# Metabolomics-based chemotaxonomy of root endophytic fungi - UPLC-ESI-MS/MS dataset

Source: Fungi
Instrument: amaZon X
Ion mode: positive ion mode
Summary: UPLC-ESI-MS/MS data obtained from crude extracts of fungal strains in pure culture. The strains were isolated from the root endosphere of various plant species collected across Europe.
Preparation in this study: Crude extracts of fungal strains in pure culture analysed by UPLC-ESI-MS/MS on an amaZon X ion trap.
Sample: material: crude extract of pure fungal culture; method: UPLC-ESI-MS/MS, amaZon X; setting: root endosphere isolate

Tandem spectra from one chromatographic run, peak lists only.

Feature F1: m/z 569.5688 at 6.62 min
mass: 509.1297 510.1174 352.9953 511.1686
RA: 100.0 32.3 11.3 4.4

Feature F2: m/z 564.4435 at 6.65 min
mass: 519.8944 521.9159 520.8965 546.9854 409.1410 522.9462 502.9073 486.8579 531.9783 447.7286 499.9117 516.9714 446.8029 296.8365
RA: 100.0 33.2 24.7 17.4 14.1 13.6 13.5 12.2 11.4 10.1 9.9 9.7 9.2 8.8

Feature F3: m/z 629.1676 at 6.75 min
mass: 609.1134 613.0638 614.9896 602.0997 612.0506 386.9881 610.2629 489.9211 610.9504 429.9386 569.0162 603.3740 601.2081 510.9826
RA: 100.0 92.3 89.5 79.9 76.7 66.2 59.2 59.0 55.6 55.4 52.9 52.7 51.3 50.7

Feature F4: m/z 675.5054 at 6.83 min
mass: 631.2826 657.2802 632.2675 585.2875 658.2266 629.3072 603.3405 647.2529 633.2936 639.3608 586.2310 659.0086 613.2627 640.2065
RA: 100.0 56.8 32.1 28.6 28.5 16.8 12.8 9.9 9.7 9.6 9.1 7.0 6.8 5.8

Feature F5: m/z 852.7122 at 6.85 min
mass: 706.4566 707.3171 835.1815 477.0558 833.2782 836.1077 819.1856 789.1284 790.2571 806.1481 791.2344 397.9370 834.0473 477.9959
RA: 100.0 76.8 64.4 50.8 49.5 38.8 34.9 29.0 27.8 27.3 25.9 25.7 24.9 23.6

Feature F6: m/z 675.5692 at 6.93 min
mass: 631.1976 657.2213 658.1905 632.2256 631.3757 554.8746 647.2726 629.3143 656.0342 603.2396 648.2741 659.3376 585.2274 529.1340
RA: 100.0 95.5 42.8 40.0 30.4 27.5 26.7 24.8 19.9 19.1 16.3 16.1 15.7 14.4

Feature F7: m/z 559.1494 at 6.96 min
mass: 540.9510 541.9587 498.9029 512.9465 499.9329 542.9616 480.9202 530.9250 522.9546 513.9271 528.9058 484.8933
RA: 100.0 41.7 28.1 17.1 11.3 9.3 8.7 8.3 7.5 5.7 4.2 4.0

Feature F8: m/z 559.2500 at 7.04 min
mass: 540.9281 541.9836 498.8702 530.9747 515.1119 499.8853 499.0280 542.9520 518.8732 515.9659 476.8831
RA: 100.0 43.0 26.5 8.5 8.0 7.0 6.9 6.5 6.4 4.9 4.5

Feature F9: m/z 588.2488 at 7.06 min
mass: 568.9831 544.9274 526.8806 569.9315 528.8682 570.9669 546.0172 554.8652 571.2356 530.0164 504.3528 300.8264 546.9707 540.8344
RA: 100.0 88.5 64.9 52.7 36.8 31.8 29.8 22.9 21.7 19.0 18.5 17.8 14.9 13.2

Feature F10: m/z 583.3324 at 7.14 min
mass: 514.8588 565.0878 509.1885 566.9977 566.1729 465.1159 564.3026 553.8991 361.8655 565.9092 477.0538 553.0411 426.1154 398.0696
RA: 100.0 82.6 41.2 29.1 27.7 22.2 20.1 17.8 16.0 15.8 14.1 13.4 13.1 11.6

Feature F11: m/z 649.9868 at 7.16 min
mass: 631.2599 631.8653 632.0361 622.9547 558.3677 604.3658 613.2404 331.9280 616.0527 589.1642 589.9291 614.7683 614.1401 405.9283
RA: 100.0 65.2 54.8 50.9 49.3 48.0 45.1 33.1 32.4 31.6 30.2 29.3 27.5 26.9

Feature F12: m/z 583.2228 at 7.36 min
mass: 540.9008 541.9668 523.8658 554.0582 565.0096 542.9310 522.8795 522.0973 415.0536 567.0078 556.8977 524.9890 396.0218 499.1144
RA: 100.0 45.1 18.0 13.9 13.5 11.1 10.7 10.2 9.8 9.3 9.1 8.4 6.6 6.5

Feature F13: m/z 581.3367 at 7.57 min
mass: 562.1868 564.1595 510.9914 463.8037 549.8693 536.8682 518.8348 565.0229 535.1162 543.3658 539.0306 532.1466 440.8344 283.9225
RA: 100.0 89.0 84.6 82.6 81.1 69.5 67.8 65.2 63.0 61.6 59.6 56.6 56.3 49.5

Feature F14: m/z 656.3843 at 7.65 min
mass: 576.2661 620.2670 577.3254 621.2926 578.2476 474.1166 581.3030 229.9780 494.8975 535.3037 639.2112 638.3996 598.7723 647.5234
RA: 100.0 84.4 56.3 46.5 23.2 21.8 16.3 16.3 15.5 12.5 12.0 12.0 11.7 10.6

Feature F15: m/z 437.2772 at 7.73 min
mass: 302.9041 303.9949 378.0317 407.9977 407.0023 417.0844 418.8245 298.9283 419.0924 305.0224
RA: 100.0 22.4 17.0 12.8 10.8 10.3 7.7 7.7 6.1 6.1

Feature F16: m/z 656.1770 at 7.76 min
mass: 620.2805 640.1103 638.1575 618.1155 629.2406 301.7404 627.1466 536.9598 607.4297 577.2490 533.9694 637.9091 241.8657 408.9278
RA: 100.0 64.8 52.5 38.7 32.7 31.6 28.6 25.2 24.6 24.2 22.8 21.3 20.9 20.8

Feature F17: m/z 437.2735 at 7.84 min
mass: 302.9698 417.0218 322.0220 393.0841 418.1158 367.0843 389.1155 300.9591 179.0225 188.9904 393.8967 161.0143 252.9909 419.9597
RA: 100.0 58.0 42.6 37.6 34.2 29.4 29.3 20.8 17.4 14.6 13.7 12.6 12.3 10.0

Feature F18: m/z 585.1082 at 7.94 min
mass: 514.8865 515.8766 542.8501 485.0805 567.1569 565.0511 503.0193 524.7901 507.9209 513.0864 523.0631 566.8820 455.7739 554.9120
RA: 100.0 39.6 37.2 35.8 32.0 27.3 25.7 23.9 21.8 21.2 20.9 17.7 16.0 14.1

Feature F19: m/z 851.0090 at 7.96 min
mass: 436.9582 833.0889 834.1525 831.2070 832.2269 788.0682 565.9594 473.9290 791.9984 833.4037 396.2416 437.9656 706.1703 612.9906
RA: 100.0 89.7 77.1 58.4 27.8 21.7 19.7 15.9 15.3 13.7 13.7 13.6 13.6 13.3

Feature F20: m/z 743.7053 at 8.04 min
mass: 713.3273 569.1235 714.2864 539.1069 570.1698 725.3197 551.1287 567.0897 540.0828 683.2594 513.1390 483.0158 715.3025 581.1182
RA: 100.0 59.7 54.0 33.5 18.2 18.1 15.4 12.9 11.6 11.4 10.7 9.0 8.7 7.8

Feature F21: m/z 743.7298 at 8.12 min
mass: 713.3133 569.0901 714.3006 539.1143 570.0984 540.0911 551.0709 567.1037 725.2587 683.2498 513.1095 538.1610 715.3640 684.3540
RA: 100.0 65.8 51.1 47.4 24.3 16.1 15.7 15.0 12.2 11.5 10.9 9.2 9.1 9.0

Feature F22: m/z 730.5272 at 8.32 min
mass: 395.0662 422.9737 243.9842 713.1508 712.1881 261.9428 699.2027 423.8985 436.9906 687.9073 711.0600 566.9617 452.7426 396.0034
RA: 100.0 89.1 56.9 51.2 39.1 33.5 33.5 32.0 27.9 27.2 24.3 21.7 21.4 21.2

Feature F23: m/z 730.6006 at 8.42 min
mass: 713.2155 711.3363 699.1233 712.1973 695.1506 329.9910 377.8043 700.3306 685.0094 557.8369 567.0810 714.2571 282.0843 711.1037
RA: 100.0 88.3 58.3 58.3 50.1 45.9 44.3 44.1 41.5 41.0 40.8 40.6 39.8 38.4

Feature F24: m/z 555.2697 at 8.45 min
mass: 512.9021 513.9874 538.8246 537.9438 536.1072 270.8081 427.9066 538.2170 496.1593 539.2068 330.0844 533.5916 498.8967 542.1784
RA: 100.0 36.0 28.3 22.7 22.4 20.9 18.1 15.9 15.2 15.1 15.0 14.7 12.7 12.3

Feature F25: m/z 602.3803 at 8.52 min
mass: 525.2405 583.1545 569.8997 284.9282 571.0757 300.8530 542.0463 356.9594 553.0848 536.7449 275.9592 270.9944 570.1427 467.2094
RA: 100.0 95.8 86.7 85.0 84.7 80.2 74.3 71.9 68.8 67.8 54.4 52.2 46.5 42.7

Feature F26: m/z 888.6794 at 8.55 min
mass: 809.4937 844.2546 827.2363 869.3295 829.0599 832.4522 871.3328 842.3237 872.3096 856.1583 629.4290 715.6177 870.9946 827.6155
RA: 100.0 99.9 96.7 81.0 77.1 69.5 69.4 69.1 66.5 64.2 60.5 60.1 59.9 59.4

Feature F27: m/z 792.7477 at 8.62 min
mass: 728.3146 729.2028 730.2299 728.5911
RA: 100.0 50.4 13.2 11.3

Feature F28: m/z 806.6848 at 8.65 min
mass: 742.3344 743.2352 744.2740
RA: 100.0 48.0 15.8

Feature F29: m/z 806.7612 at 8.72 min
mass: 742.3046 743.3026 744.2764
RA: 100.0 40.6 11.2

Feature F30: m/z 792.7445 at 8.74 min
mass: 728.2946 729.2406 730.2531
RA: 100.0 44.2 13.7

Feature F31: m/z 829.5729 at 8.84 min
mass: 784.2792 785.2820 604.0068 811.1046 541.1079 720.2602 766.3466 602.9857 812.0913 786.2034 765.3892 783.1077 279.9754 541.9633
RA: 100.0 50.1 34.2 20.1 18.6 14.4 13.1 12.4 12.2 9.3 8.2 7.7 7.6 7.2

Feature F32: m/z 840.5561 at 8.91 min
mass: 838.3087 822.3475 679.2527 823.3292 383.9962 645.2367 677.2466 646.2518 678.2175 545.1347 661.2118 680.2676 579.1600 417.9857
RA: 100.0 99.3 54.7 54.2 47.7 42.6 27.2 17.4 16.7 15.1 14.5 14.2 13.2 13.1

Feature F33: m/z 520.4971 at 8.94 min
mass: 502.1809 183.9604 503.1365 504.0386 439.0992 396.0606 184.9957
RA: 100.0 31.3 29.6 9.0 5.5 4.2 4.2

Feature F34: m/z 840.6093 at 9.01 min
mass: 822.2867 540.9989 838.3112 823.3602 383.9558 740.1758 821.4546 645.2082 781.4927 781.2593 763.4794 417.9712 779.4421 663.1943
RA: 100.0 40.6 32.1 29.7 26.2 23.8 20.0 19.8 19.7 17.8 16.7 16.5 16.2 16.1

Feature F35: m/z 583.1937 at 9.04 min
mass: 540.9307 564.9366 541.9338 565.9266 522.9163 543.0006 549.8977 566.9612 523.9329
RA: 100.0 57.2 28.6 13.1 10.8 7.1 6.2 6.2 4.2

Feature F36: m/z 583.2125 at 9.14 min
mass: 540.9828 564.9161 565.9497 374.9561 541.8840 493.9909 525.9595 547.1454 545.1028 542.9865 439.8656 328.8968 397.8972 388.1154
RA: 100.0 66.7 38.2 28.8 22.3 19.3 18.9 11.7 10.5 10.0 9.9 9.8 9.1 8.5

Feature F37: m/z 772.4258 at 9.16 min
mass: 609.0463 610.0765 742.2312 754.2315 412.9321 598.0848 596.0243 757.2238 648.1741 724.2309 743.2015 645.2057 383.8422 753.3127
RA: 100.0 88.9 52.2 45.6 44.1 35.3 35.2 29.5 27.8 26.1 23.8 21.5 21.1 20.9

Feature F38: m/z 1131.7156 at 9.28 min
mass: 772.2220 773.1827 742.2187 609.0590 743.2201 610.0681 770.3295 596.0766 412.9281 754.2393
RA: 100.0 39.6 31.7 15.8 12.1 11.8 5.7 4.4 4.1 4.1

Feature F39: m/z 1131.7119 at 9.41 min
mass: 772.1998 742.2491 773.2041 609.0905 743.2486 610.0614 770.3136 412.9342 596.0643 771.2735
RA: 100.0 40.6 40.5 14.0 13.9 9.9 8.4 7.1 6.7 6.1

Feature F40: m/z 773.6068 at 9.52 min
mass: 742.2042 743.2508 610.0927 609.1129 415.9101 744.2635 755.2490 754.2602 413.9146 412.9280 611.0659 745.2024 757.2821 726.3625
RA: 100.0 70.5 43.8 41.8 29.5 23.2 17.2 15.8 14.9 14.6 13.2 12.0 10.3 9.2

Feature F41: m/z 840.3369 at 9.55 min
mass: 838.3510 820.3281 821.2954 780.2993 781.3154 678.2043 822.3942 677.2897 810.4333 732.2584 823.0083 647.2565 421.8567 645.1904
RA: 100.0 51.7 31.9 20.7 14.4 13.3 12.2 10.4 9.5 7.2 6.1 5.2 5.1 4.7

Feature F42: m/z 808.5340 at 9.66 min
mass: 647.2031 385.9596 648.1530 383.9788 547.0884 649.1801 545.1624 265.9422 548.0621 387.0006 403.9636 563.1832 401.9823
RA: 100.0 36.7 35.7 20.6 19.3 8.2 6.9 6.9 6.8 5.9 4.7 4.6 4.4

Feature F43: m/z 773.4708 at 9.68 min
mass: 609.0669 754.2501 742.2162 755.3887 771.4216 610.1008 743.2673 596.1056 413.0426 753.9496 598.0696 740.2249 737.3259 599.0664
RA: 100.0 75.4 70.8 62.1 58.2 56.7 49.2 44.5 34.2 32.8 32.6 30.3 26.9 25.7

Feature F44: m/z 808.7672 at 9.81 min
mass: 750.2571 647.2271 751.2223 547.0889 648.2007 661.2147 559.1085 599.2324 385.9767 662.2270 549.1205 383.9558 548.1390 265.9669
RA: 100.0 96.0 50.6 36.0 27.4 21.8 21.2 21.0 16.3 12.0 10.3 10.2 9.1 8.4

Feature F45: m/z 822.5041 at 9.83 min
mass: 661.2120 384.0022 400.0193 662.1896 402.0045 561.0801 645.2562 545.0066 663.1843 400.9924 265.9573 804.3941 563.0239 741.5713
RA: 100.0 45.0 36.4 32.4 18.3 18.1 16.9 12.6 11.5 9.4 8.9 8.5 8.3 7.1

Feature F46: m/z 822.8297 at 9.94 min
mass: 661.1954 383.9902 645.2393 662.2145 399.9871 561.1207 663.2380 384.9607 646.2543 562.1556 400.9997 545.0914 265.9789 401.9745
RA: 100.0 59.6 44.0 41.0 37.0 25.9 16.2 16.0 13.6 10.9 10.5 10.4 6.9 6.9

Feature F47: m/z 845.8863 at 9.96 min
mass: 800.3323 782.3441 801.2767 783.3337 261.9836 802.3218 244.0306 277.9939 784.3864 557.0084 259.9616
RA: 100.0 47.1 42.7 24.0 11.2 11.0 7.0 6.9 6.3 5.2 4.8

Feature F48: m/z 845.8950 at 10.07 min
mass: 800.3322 782.3530 801.2667 742.2906 783.3264 743.2496 262.0217 244.0075 802.2479 784.3252 541.0601 278.0381 557.1017 259.9734
RA: 100.0 60.6 46.6 37.1 28.8 14.6 13.4 10.8 10.1 8.2 6.9 6.8 6.1 6.0

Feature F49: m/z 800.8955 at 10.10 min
mass: 782.3580 243.9913 261.9922 783.2599 260.0037 742.2466 277.9728 539.1394 557.1022 523.0801 361.9951 743.2797 639.2554 245.0038
RA: 100.0 66.5 58.1 49.0 38.9 38.0 35.6 21.1 13.8 12.8 12.3 11.4 11.3 10.5

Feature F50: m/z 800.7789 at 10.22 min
mass: 782.3316 639.2427 783.2764 694.2374 539.0710 243.9681 695.2458 262.0135 640.2015 721.3648 784.2890 742.2156 540.1233 557.1816
RA: 100.0 59.2 58.1 44.7 23.6 21.3 20.0 16.2 16.2 14.3 11.5 10.7 9.7 9.2

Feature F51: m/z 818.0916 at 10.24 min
mass: 800.3391 801.2603 800.5828 782.5143 694.3778 783.3981
RA: 100.0 65.5 23.9 7.8 7.0 5.1

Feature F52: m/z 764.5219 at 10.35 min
mass: 517.1203 692.1755 617.1286 545.0735 369.8679 646.1711 603.0969 708.0963 518.1003 444.9246 745.4592 546.0543 618.1805 584.2982
RA: 100.0 98.1 94.9 75.0 50.3 49.8 45.7 41.2 40.6 37.9 37.7 37.3 34.6 31.8

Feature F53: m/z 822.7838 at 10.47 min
mass: 661.2269 383.9706 645.2507 561.1473 662.2378 399.9804 804.3458 646.2981 545.0985 384.9839 722.2686 562.1536 663.1907 805.3307
RA: 100.0 59.9 48.6 32.1 30.8 30.1 18.0 13.9 13.2 12.3 11.7 10.9 10.6 9.3

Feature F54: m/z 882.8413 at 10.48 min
mass: 800.3424 801.2993 539.0892 782.3200 261.9705 540.0814 802.2870 783.4159
RA: 100.0 42.9 13.2 10.8 9.7 7.4 5.5 4.0

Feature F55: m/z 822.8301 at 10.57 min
mass: 661.2153 804.3692 645.2098 383.9786 662.2519 805.3502 561.0967 792.2925 716.2902 399.9463 646.2369 663.2354 384.9818 545.0599
RA: 100.0 59.4 44.1 41.1 33.1 25.9 25.4 22.8 20.4 18.9 17.9 15.2 14.6 12.6

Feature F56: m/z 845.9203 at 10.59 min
mass: 782.3150 800.3013 783.2897 801.3126 261.9437 243.9696 784.2302 540.0610 539.0698 770.3956 700.2639 802.3780 799.3126 694.1786
RA: 100.0 83.6 56.2 45.4 25.0 18.2 15.5 14.4 13.2 13.0 9.6 8.5 7.3 6.7

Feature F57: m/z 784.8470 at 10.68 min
mass: 261.9893 244.0116 523.1028 541.0017 262.9941 495.0156 361.9915 234.0227 756.2758 245.0134 623.2009 524.1599 540.4783 624.1982
RA: 100.0 60.6 21.1 17.7 11.9 11.4 9.7 9.7 9.6 8.9 8.6 6.9 4.7 4.6

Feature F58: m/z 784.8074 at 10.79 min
mass: 261.9926 244.0019 523.0883 541.0411 262.9906 233.9939 361.9741 756.3047 524.1128 623.2374 244.9920 540.6727
RA: 100.0 79.2 22.1 21.8 14.9 12.2 10.3 9.7 7.9 7.5 6.8 6.2

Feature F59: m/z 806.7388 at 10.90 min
mass: 645.2548 383.9849 646.2338 545.1346 384.9821 546.1267 265.9887 647.2650 401.9849
RA: 100.0 67.5 35.2 31.0 16.0 10.2 8.6 7.1 4.1

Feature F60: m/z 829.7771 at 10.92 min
mass: 784.3510 785.2794 262.0341 541.0718 244.0186 786.2872 523.1007 542.1073 245.0208
RA: 100.0 48.2 20.0 16.7 16.1 8.3 5.3 5.3 4.8
